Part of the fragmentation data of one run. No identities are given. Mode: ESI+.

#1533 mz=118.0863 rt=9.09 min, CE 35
72.074;100

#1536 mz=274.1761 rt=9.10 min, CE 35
147.074;100
100.074;100
257.127;20
129.975;17
114.088;10
196.090;6
256.065;4
228.190;2

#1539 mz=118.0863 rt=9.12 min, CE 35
72.044;100

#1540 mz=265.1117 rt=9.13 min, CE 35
122.064;100
149.052;82
144.053;55
247.097;7
234.087;6
248.132;5
207.020;3
156.125;3
150.122;2

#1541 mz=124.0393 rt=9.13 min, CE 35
107.037;100

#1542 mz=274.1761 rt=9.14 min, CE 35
100.091;100
147.064;98
257.170;21
130.133;15
114.083;10
256.076;6
196.098;5

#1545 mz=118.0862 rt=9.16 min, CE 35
72.086;100

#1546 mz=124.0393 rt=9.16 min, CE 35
107.028;100
96.042;4
106.089;3

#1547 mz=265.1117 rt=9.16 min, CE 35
122.087;100
149.058;83
144.065;50
234.175;6
247.011;6
248.111;4
207.168;3
156.063;3
150.131;2

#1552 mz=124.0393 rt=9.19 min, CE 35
107.026;100
96.124;3

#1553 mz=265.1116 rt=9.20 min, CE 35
122.018;100
149.056;83
144.057;57
247.105;7
234.148;6
248.218;5
207.089;3
156.090;3
150.136;2
224.151;2

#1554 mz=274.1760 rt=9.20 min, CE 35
100.099;100
147.071;96
257.194;20
129.978;15
196.100;6
256.120;6
246.014;2

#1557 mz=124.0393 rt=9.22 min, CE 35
107.019;100
96.076;3

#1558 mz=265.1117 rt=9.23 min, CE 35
122.079;100
149.068;66
144.058;51
247.130;7
234.277;5
207.076;4
248.085;3
156.039;3
219.041;2

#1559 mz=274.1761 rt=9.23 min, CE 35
147.074;100
100.037;98
114.112;21
257.156;21
130.026;19
196.098;7
256.063;6

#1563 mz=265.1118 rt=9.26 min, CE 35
122.070;100
149.077;84
144.063;52
234.116;9
247.099;9
248.098;5
207.077;3
156.197;2
150.160;2
224.219;2

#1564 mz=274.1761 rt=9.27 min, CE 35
147.098;100
130.019;21
257.245;19
256.068;7
196.159;6

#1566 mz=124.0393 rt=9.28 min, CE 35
107.028;100
96.049;3

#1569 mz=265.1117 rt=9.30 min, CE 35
122.097;100
149.076;68
144.042;54
234.145;6
247.024;6
248.145;4
156.015;3
207.254;3
150.088;2

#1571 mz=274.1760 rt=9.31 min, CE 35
147.103;100
100.085;99
114.090;31
257.185;21
129.971;17
196.071;8
256.118;6
228.081;2

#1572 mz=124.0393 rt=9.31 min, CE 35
107.043;100
96.026;5

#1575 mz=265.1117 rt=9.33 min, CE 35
122.073;100
149.118;65
144.019;54
247.100;8
234.147;6
248.180;4
207.147;3
156.072;2

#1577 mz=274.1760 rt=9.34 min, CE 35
100.050;100
147.027;97
114.093;45
257.169;22
130.035;17
196.107;8
256.204;7
228.144;3

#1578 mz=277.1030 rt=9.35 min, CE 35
148.038;100
130.011;16
260.182;8
259.068;8
84.028;3

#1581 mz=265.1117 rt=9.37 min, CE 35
122.072;100
149.058;66
144.063;53
247.066;8
248.126;6
234.137;6
219.131;3
207.118;3
150.180;2
156.158;2

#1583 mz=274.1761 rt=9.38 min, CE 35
100.116;100
147.058;94
114.080;53
257.181;23
130.086;19
196.059;10
256.072;8
228.187;3
245.866;3

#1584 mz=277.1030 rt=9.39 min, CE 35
148.038;100
130.148;17
260.140;7
259.060;7
102.083;3
83.996;2

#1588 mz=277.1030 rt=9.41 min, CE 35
148.064;100
130.024;15
260.112;8
259.061;7
101.984;4
84.052;3
213.980;2
204.830;2

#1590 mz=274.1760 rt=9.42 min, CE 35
147.043;100
100.043;99
114.138;61
257.190;21
130.043;17
196.219;10
256.067;8
228.080;5
115.149;2
246.126;2

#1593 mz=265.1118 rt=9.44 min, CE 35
122.062;100
149.074;72
144.046;53
247.114;8
234.170;6
248.154;4
207.124;4
156.105;4
219.028;2

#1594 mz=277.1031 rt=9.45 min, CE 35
148.054;100
130.155;17
260.126;6
259.147;6
102.121;4
84.035;3

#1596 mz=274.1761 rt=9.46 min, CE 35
100.049;100
147.046;94
114.110;83
257.261;23
130.005;15
196.195;13
256.107;7
228.065;3

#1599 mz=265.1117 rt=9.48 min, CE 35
122.089;100
149.066;68
144.064;54
234.135;6
247.099;5
248.098;4
156.068;3
207.080;3

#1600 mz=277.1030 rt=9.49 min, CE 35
148.044;100
130.045;17
260.181;8
259.040;5
102.042;3
84.110;3

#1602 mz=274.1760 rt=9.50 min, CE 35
147.037;100
257.138;27
130.044;21
196.132;14
256.015;9
265.866;5
115.138;4
228.090;3
246.057;2
230.135;2
209.906;2
265.131;2

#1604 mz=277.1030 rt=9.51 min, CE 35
148.089;100
130.015;18
260.097;10
259.104;6
149.103;5
102.136;3
84.097;3
147.129;3
258.066;3
204.920;2

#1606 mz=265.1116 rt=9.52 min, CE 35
122.063;100
149.107;72
144.043;50
247.113;7
234.209;5
248.170;5
207.141;3
156.137;3
224.184;3
150.161;2
219.129;2

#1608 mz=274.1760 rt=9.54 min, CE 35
114.060;100
147.049;89
100.083;88
257.251;15
196.191;14
130.092;14
256.107;9
246.183;3

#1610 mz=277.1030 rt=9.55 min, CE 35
148.061;100
130.025;18
260.097;9
149.148;6
259.114;5
102.112;4
204.818;3
84.050;3
258.070;2
214.068;2

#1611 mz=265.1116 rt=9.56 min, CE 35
122.049;100
149.091;74
144.070;52
247.053;6
234.204;5
248.175;5
156.105;3
207.120;3
219.063;2

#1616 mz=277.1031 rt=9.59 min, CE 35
148.044;100
130.053;18
260.148;8
149.126;5
259.171;5
102.015;4
84.033;3
204.842;2
258.049;2

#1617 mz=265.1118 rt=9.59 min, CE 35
122.020;100
149.064;74
144.071;52
247.091;7
234.190;5
156.129;4
248.199;4
207.140;3
150.152;2

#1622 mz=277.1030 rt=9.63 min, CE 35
148.043;100
130.121;21
260.120;9
149.141;6
259.137;5
102.036;4
84.061;3
204.939;3

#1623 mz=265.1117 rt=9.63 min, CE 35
122.064;100
149.090;85
144.053;57
247.127;8
234.205;5
207.198;3
248.225;3
156.112;2

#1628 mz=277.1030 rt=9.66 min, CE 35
148.040;100
130.070;18
260.116;8
259.153;5
149.072;5
101.988;4
84.088;3
186.005;2
204.933;2

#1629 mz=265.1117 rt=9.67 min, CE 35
122.045;100
149.097;76
144.043;52
247.141;6
234.215;5
248.115;4
207.099;3
219.055;3
224.213;3
156.149;2

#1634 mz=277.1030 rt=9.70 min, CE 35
148.041;100
130.047;20
260.100;10
149.116;6
259.113;5
102.105;4
84.030;3
258.106;3
205.017;2

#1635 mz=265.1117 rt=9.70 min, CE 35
122.086;100
149.077;79
144.061;51
234.182;6
247.197;5
248.205;4
156.002;3
207.158;3

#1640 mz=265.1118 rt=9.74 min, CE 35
122.034;100
149.107;74
144.075;53
218.075;11
123.066;9
150.181;8
247.147;8
246.101;7
248.169;6
234.137;5
227.966;5
145.110;4
207.184;3
249.077;3
224.103;2

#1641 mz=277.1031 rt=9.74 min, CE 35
148.062;100
130.110;15
260.182;8
259.107;4
84.065;2

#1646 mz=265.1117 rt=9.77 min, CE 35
122.061;100
149.106;74
144.045;52
218.024;11
150.192;8
247.095;8
245.983;7
123.072;7
248.167;6
234.167;6
227.976;5
145.073;4
156.089;3
224.068;2
220.132;2

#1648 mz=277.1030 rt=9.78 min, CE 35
148.075;100
130.115;18
260.211;7
259.123;5
102.095;3
84.023;2

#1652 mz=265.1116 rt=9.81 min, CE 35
122.097;100
149.102;83
144.101;53
218.105;10
150.114;10
247.145;8
246.045;7
248.143;7
234.179;5
145.047;5
227.967;4
207.168;4
156.089;2
249.092;2
220.192;2
219.037;2

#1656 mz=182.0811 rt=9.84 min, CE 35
164.998;100
136.053;29
154.037;2

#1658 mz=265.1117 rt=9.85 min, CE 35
122.089;100
149.077;82
144.069;54
218.036;10
247.094;7
150.088;7
123.061;7
246.083;6
234.229;6
248.084;5
145.100;4
228.045;4
219.090;3
156.113;3
207.087;3
249.029;2
224.209;2
81.115;2

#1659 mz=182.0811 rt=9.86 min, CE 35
165.039;100
136.056;26

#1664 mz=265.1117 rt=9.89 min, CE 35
122.113;100
149.084;73
144.124;53
218.017;11
247.152;8
150.111;8
123.080;6
228.007;5
234.100;5
248.169;5
246.031;4
145.109;4
156.141;3
207.101;3
219.081;3
224.135;2
249.091;2

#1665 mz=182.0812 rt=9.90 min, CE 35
165.022;100
136.054;27

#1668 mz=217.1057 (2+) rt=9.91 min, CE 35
208.603;100
304.256;49
130.092;47
185.605;31
152.667;26
175.127;10
370.204;5
286.239;4
144.191;3
84.054;3
199.124;3

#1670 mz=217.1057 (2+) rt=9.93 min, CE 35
208.736;100
129.979;46
304.229;42
185.708;37
152.695;26
175.122;11
305.237;6
370.236;5
286.180;5
84.064;4
144.176;3
200.169;3
172.090;3
199.081;3
131.146;3
209.709;2
198.009;2

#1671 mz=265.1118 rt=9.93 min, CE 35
122.065;100
149.068;83
144.055;52
247.187;6
234.110;6
207.181;4
248.185;3
156.094;3
150.087;3
224.068;2

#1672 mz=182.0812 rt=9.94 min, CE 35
165.049;100
136.114;27

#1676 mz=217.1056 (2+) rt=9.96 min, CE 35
208.711;100
130.019;43
304.204;39
185.699;37
152.716;25
175.130;9
305.241;6
370.199;5
286.221;5
84.103;3
144.098;3
209.769;2
199.167;2
131.191;2

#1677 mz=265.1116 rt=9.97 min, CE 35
122.099;100
149.071;92
144.039;50
247.112;7
234.078;6
248.212;6
156.025;3
207.179;3
150.122;3

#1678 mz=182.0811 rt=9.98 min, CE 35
165.019;100
136.115;26

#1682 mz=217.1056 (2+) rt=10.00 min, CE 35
208.693;100
129.985;46
304.243;38
185.620;31
152.691;25
175.137;10
305.200;6
370.232;5
186.326;5
286.135;5
209.739;3
144.077;3
84.113;3
131.073;2
199.263;2

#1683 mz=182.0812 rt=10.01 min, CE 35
165.016;100
136.056;22

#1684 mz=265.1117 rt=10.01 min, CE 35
122.093;100
149.097;80
144.043;49
247.148;6
234.105;5
207.203;3
248.222;3
150.145;3
156.119;3

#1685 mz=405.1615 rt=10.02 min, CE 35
276.150;100
147.098;26
130.034;8
387.171;3

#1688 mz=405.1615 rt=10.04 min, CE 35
276.131;100
147.094;30
277.155;11
130.061;10
387.014;3

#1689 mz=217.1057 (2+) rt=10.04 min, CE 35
208.686;100
304.171;50
129.987;43
185.654;33
152.629;29
175.179;8
286.193;6
370.228;5
84.084;4
144.199;3
199.074;2

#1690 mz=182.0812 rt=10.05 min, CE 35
165.029;100
136.071;26

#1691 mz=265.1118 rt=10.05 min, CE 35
122.045;100
149.076;85
144.072;55
234.107;7
247.084;6
248.219;4
207.113;4
156.008;3
150.162;3

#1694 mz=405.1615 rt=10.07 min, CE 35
276.070;100
147.094;29
277.134;11
130.033;10
387.213;3
388.125;2

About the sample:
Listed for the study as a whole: Physcomitrium patens, blank sample
Acquired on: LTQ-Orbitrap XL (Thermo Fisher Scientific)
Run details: treatment: 34S treatment; strain: Gransden; tissue: gametophore; organism: Physcomitrium patens
Dataset: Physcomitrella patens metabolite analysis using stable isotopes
